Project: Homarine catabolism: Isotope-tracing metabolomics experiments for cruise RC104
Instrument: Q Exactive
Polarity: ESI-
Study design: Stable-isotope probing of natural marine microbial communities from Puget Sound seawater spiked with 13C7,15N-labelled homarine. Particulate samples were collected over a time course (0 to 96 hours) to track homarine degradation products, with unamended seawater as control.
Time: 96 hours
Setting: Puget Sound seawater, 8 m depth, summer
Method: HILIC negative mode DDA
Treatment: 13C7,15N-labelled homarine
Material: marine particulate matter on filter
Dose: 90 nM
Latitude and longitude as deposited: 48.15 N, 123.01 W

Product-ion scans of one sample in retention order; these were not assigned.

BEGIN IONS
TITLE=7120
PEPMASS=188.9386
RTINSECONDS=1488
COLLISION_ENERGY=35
56.9946 73
59.9841 12
162.9590 6
188.9386 100
END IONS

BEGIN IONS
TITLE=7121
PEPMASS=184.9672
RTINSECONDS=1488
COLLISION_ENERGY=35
75.9151 53
76.9479 56
94.0477 60
131.9078 52
144.9985 73
158.0349 100
END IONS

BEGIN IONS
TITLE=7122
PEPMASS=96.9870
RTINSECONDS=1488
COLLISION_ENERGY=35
56.9945 100
78.9577 2
80.9156 5
END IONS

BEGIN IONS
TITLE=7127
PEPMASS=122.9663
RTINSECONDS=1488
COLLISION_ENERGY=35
56.9946 100
59.9840 32
64.9047 3
65.0133 5
70.9763 3
77.0498 3
80.9927 3
81.0445 5
122.9662 9
END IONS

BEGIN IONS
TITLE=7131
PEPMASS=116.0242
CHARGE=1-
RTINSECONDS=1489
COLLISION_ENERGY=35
58.0286 6
60.9919 3
64.0180 2
65.0133 27
71.9816 12
73.0283 3
74.0235 16
75.9934 3
86.0235 3
89.0133 89
90.0085 9
116.0242 100
END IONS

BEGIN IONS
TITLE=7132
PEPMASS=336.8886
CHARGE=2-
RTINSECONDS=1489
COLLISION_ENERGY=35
140.9646 21
158.9751 8
188.9386 79
190.9429 59
206.9492 32
208.9534 19
246.9296 77
294.9034 33
296.9076 100
312.9144 18
314.9185 48
334.8962 14
358.9081 14
400.8677 54
END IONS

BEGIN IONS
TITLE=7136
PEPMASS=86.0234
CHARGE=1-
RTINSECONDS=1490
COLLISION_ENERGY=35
54.9821 1
57.9922 4
58.0286 2
63.0138 1
66.9141 1
68.0129 3
86.0235 100
END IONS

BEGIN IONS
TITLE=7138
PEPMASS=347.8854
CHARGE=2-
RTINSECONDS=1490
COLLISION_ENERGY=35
56.9946 13
59.9840 2
162.9592 5
188.9386 100
206.9493 35
216.8475 3
268.9243 2
294.9034 68
312.9142 32
347.8858 14
356.9038 4
400.8676 81
506.8314 10
END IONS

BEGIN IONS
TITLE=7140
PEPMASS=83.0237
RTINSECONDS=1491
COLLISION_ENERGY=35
62.9698 1
65.0133 4
65.9974 2
68.0004 4
83.0238 100
END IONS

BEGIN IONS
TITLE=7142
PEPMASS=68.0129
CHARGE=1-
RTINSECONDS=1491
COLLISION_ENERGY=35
50.0024 38
65.9973 3
68.0129 100
END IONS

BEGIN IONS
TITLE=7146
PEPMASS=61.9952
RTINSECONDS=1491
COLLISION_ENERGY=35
57.0811 1
61.9952 100
END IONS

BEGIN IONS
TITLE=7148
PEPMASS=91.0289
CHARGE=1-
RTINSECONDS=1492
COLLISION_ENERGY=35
50.0024 20
64.0055 1
64.0180 4
65.0132 2
74.9895 6
91.0289 100
END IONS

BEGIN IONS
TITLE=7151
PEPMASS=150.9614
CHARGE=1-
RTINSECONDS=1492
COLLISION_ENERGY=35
65.0133 61
65.9973 83
68.0129 67
81.0445 36
82.0286 37
83.0238 43
109.0395 100
110.0235 65
121.0396 33
123.0553 35
124.0029 46
124.0393 37
124.0504 49
133.0396 44
END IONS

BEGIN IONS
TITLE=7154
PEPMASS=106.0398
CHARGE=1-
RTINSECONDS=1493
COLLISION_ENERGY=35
64.0181 9
65.0133 17
65.9973 3
73.9374 1
77.0132 1
79.0289 1
106.0399 100
END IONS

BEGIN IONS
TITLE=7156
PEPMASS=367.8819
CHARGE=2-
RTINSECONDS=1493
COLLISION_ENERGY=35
56.9945 7
122.9665 2
162.9592 4
188.9385 90
206.9493 32
228.9314 12
294.9033 74
312.9142 33
334.8961 42
347.8856 36
356.9045 4
367.8820 7
400.8675 100
506.8319 12
END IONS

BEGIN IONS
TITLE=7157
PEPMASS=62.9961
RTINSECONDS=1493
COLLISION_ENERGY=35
62.9961 100
END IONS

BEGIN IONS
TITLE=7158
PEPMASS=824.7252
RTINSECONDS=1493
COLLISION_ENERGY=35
59.9840 2
131.8954 3
188.9386 16
206.9491 5
294.9032 8
312.9135 6
400.8676 100
506.8324 26
522.8557 3
564.2988 3
612.7966 38
633.3449 4
718.7632 11
824.7255 87
END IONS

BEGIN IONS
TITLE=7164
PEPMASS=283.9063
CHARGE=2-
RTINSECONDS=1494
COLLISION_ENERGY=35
56.9945 4
74.9925 9
140.9645 22
158.9751 8
162.9592 4
188.9386 100
206.9493 41
228.9314 62
243.9187 19
246.9295 11
250.9394 4
272.9217 19
294.9034 7
400.8673 18
END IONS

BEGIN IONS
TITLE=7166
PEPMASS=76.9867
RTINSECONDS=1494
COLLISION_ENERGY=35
59.9840 100
76.9868 5
END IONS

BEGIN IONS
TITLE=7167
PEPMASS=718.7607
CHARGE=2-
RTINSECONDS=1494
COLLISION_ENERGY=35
188.9385 5
206.9492 2
294.9033 4
312.9141 2
400.8673 38
506.8317 20
559.8139 4
612.7959 44
665.7788 11
718.7606 100
824.7250 3
877.7064 1
930.6892 2
1036.6537 1
END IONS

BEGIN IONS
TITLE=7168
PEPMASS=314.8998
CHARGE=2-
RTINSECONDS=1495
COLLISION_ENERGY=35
56.9945 10
162.9590 5
188.9385 100
206.9492 37
228.9314 30
248.9270 3
250.9395 2
272.9215 4
294.9033 32
312.9143 13
356.9037 2
400.8675 73
506.8315 3
612.7963 5
END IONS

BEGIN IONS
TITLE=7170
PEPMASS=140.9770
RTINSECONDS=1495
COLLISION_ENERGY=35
59.9232 5
74.9925 100
111.0554 4
END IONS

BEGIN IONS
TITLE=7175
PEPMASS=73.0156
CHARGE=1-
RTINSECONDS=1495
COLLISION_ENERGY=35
56.9945 3
57.9922 9
64.6767 3
67.9889 2
73.0157 100
END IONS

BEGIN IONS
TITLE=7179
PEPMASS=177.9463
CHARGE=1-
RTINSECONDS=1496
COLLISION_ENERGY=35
56.9945 9
65.0132 2
65.9973 3
71.9816 100
107.0239 3
109.0395 2
119.0238 2
121.0396 3
122.9664 7
137.0347 3
140.9771 5
151.0503 5
166.9565 4
177.9463 3
END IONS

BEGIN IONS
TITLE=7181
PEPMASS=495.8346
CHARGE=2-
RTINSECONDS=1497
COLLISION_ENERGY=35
188.9386 14
206.9492 6
246.9295 8
294.9032 12
312.9143 8
352.8940 6
378.8732 5
400.8674 46
458.8584 7
482.8453 6
484.8388 7
495.8347 100
506.8316 4
564.8220 5
END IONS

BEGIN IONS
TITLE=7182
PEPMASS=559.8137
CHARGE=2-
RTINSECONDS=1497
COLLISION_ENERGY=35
188.9386 16
206.9494 6
294.9034 17
312.9142 8
400.8676 55
506.8320 20
559.8140 100
612.7963 14
718.7613 6
824.7241 1
END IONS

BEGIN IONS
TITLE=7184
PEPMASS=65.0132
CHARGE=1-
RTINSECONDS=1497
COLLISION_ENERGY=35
64.0054 4
65.0132 100
END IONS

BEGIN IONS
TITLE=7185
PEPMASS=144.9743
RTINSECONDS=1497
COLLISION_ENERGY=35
56.9945 100
60.9919 13
65.0726 3
100.9844 8
118.0399 9
122.9430 3
END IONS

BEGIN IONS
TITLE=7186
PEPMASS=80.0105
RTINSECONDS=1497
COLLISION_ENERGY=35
50.0023 62
61.9694 100
END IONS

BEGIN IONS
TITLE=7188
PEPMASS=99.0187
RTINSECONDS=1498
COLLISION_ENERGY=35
56.9945 2
57.0446 1
57.9921 1
58.0285 3
59.0126 13
60.0078 2
68.0846 1
69.0081 1
71.0126 4
99.0187 100
END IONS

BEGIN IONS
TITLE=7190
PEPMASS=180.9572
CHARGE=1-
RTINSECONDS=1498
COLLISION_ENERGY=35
56.9946 4
74.9926 100
122.9664 2
140.9645 47
158.9752 15
180.9573 5
END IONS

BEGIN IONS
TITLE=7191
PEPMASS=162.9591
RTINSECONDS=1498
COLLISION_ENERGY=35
56.9946 100
96.9870 2
122.9664 70
140.9771 38
162.9592 17
END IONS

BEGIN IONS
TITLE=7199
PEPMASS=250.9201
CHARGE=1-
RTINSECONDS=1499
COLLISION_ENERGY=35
56.9945 5
65.0133 4
74.9925 100
75.9933 9
140.9645 7
188.9386 36
206.9371 4
206.9494 15
213.8626 10
224.9475 5
246.9298 10
END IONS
